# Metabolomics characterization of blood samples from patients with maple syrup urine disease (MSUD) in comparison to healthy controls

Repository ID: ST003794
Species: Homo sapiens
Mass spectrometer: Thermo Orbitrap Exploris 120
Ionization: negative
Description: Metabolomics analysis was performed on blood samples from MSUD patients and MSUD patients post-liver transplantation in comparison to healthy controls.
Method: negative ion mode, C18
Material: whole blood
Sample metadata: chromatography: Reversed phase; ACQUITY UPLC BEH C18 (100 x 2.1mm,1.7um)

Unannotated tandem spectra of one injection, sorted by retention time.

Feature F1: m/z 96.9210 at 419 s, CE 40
| m/z | rel. int. |
|---|---|
| 78.958 | 19 |
| 96.921 | 100 |

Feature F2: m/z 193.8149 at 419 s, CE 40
| m/z | rel. int. |
|---|---|
| 158.846 | 10 |
| 160.841 | 100 |
| 193.815 | 4 |

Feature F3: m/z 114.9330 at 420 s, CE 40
| m/z | rel. int. |
|---|---|
| 99.925 | 100 |
| 100.925 | 6 |
| 114.933 | 5 |

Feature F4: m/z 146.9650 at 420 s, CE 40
| m/z | rel. int. |
|---|---|
| 61.987 | 100 |

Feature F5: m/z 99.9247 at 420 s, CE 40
| m/z | rel. int. |
|---|---|
| 83.930 | 1 |
| 99.925 | 100 |

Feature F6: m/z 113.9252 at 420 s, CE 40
| m/z | rel. int. |
|---|---|
| 97.930 | 10 |
| 99.925 | 100 |
| 113.925 | 34 |

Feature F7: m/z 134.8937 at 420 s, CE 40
| m/z | rel. int. |
|---|---|
| 61.987 | 1 |
| 99.925 | 4 |
| 134.894 | 100 |

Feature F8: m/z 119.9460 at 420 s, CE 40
| m/z | rel. int. |
|---|---|
| 61.987 | 100 |
| 119.946 | 3 |

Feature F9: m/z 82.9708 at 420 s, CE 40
| m/z | rel. int. |
|---|---|
| 59.072 | 100 |

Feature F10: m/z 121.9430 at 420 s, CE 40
| m/z | rel. int. |
|---|---|
| 61.987 | 100 |
| 63.992 | 2 |
| 121.943 | 4 |

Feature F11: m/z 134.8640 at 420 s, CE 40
| m/z | rel. int. |
|---|---|
| 61.987 | 24 |
| 99.925 | 74 |
| 134.867 | 100 |

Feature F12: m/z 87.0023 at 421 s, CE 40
| m/z | rel. int. |
|---|---|
| 71.013 | 2 |
| 87.002 | 100 |

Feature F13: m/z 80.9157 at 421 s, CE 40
| m/z | rel. int. |
|---|---|
| 80.916 | 100 |
| 80.939 | 1 |

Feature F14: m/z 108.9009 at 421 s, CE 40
| m/z | rel. int. |
|---|---|
| 108.901 | 100 |

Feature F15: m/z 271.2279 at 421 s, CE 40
| m/z | rel. int. |
|---|---|
| 61.987 | 3 |
| 92.927 | 11 |
| 94.924 | 29 |
| 96.921 | 6 |
| 119.946 | 1 |
| 152.883 | 5 |
| 154.879 | 3 |
| 212.838 | 3 |
| 223.208 | 4 |
| 225.222 | 53 |
| 225.272 | 3 |
| 226.225 | 8 |
| 271.228 | 100 |

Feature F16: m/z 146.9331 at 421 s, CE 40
| m/z | rel. int. |
|---|---|
| 61.987 | 100 |

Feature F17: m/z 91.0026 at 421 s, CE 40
| m/z | rel. int. |
|---|---|
| 53.080 | 92 |
| 77.722 | 100 |

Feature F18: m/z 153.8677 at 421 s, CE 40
| m/z | rel. int. |
|---|---|
| 94.924 | 2 |
| 96.921 | 1 |
| 118.899 | 1 |
| 153.868 | 100 |

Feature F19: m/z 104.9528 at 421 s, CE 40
| m/z | rel. int. |
|---|---|
| 63.233 | 93 |
| 63.463 | 84 |
| 63.738 | 72 |
| 80.071 | 100 |

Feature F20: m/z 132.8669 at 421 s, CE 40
| m/z | rel. int. |
|---|---|
| 99.925 | 20 |
| 100.933 | 18 |
| 101.933 | 2 |
| 115.920 | 100 |
| 116.920 | 17 |
| 117.919 | 2 |
| 132.867 | 38 |

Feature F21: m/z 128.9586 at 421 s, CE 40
| m/z | rel. int. |
|---|---|
| 61.987 | 100 |
| 64.177 | 2 |
| 98.938 | 5 |
| 113.926 | 27 |

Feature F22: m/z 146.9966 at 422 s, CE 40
| m/z | rel. int. |
|---|---|
| 61.987 | 100 |

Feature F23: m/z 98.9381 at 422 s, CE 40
| m/z | rel. int. |
|---|---|
| 65.903 | 14 |
| 83.930 | 17 |
| 98.935 | 100 |

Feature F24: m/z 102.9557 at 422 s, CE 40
| m/z | rel. int. |
|---|---|
| 61.987 | 100 |
| 74.961 | 84 |
| 75.063 | 55 |

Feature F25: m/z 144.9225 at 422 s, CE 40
| m/z | rel. int. |
|---|---|
| 61.987 | 100 |
| 100.933 | 2 |
| 115.920 | 2 |

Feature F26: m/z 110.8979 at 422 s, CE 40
| m/z | rel. int. |
|---|---|
| 68.995 | 51 |
| 80.139 | 19 |
| 102.608 | 15 |
| 110.898 | 100 |

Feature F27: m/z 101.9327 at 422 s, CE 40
| m/z | rel. int. |
|---|---|
| 74.961 | 6 |
| 99.925 | 5 |
| 101.934 | 100 |

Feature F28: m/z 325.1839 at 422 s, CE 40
| m/z | rel. int. |
|---|---|
| 61.987 | 8 |
| 92.927 | 15 |
| 94.924 | 3 |
| 96.868 | 2 |
| 119.946 | 10 |
| 121.944 | 3 |
| 146.963 | 2 |
| 183.011 | 42 |
| 184.017 | 7 |
| 197.025 | 3 |
| 303.094 | 3 |
| 325.185 | 100 |

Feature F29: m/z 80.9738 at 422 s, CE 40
| m/z | rel. int. |
|---|---|
| 80.916 | 100 |

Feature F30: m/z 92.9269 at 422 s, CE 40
| m/z | rel. int. |
|---|---|
| 92.927 | 100 |
| 92.948 | 2 |
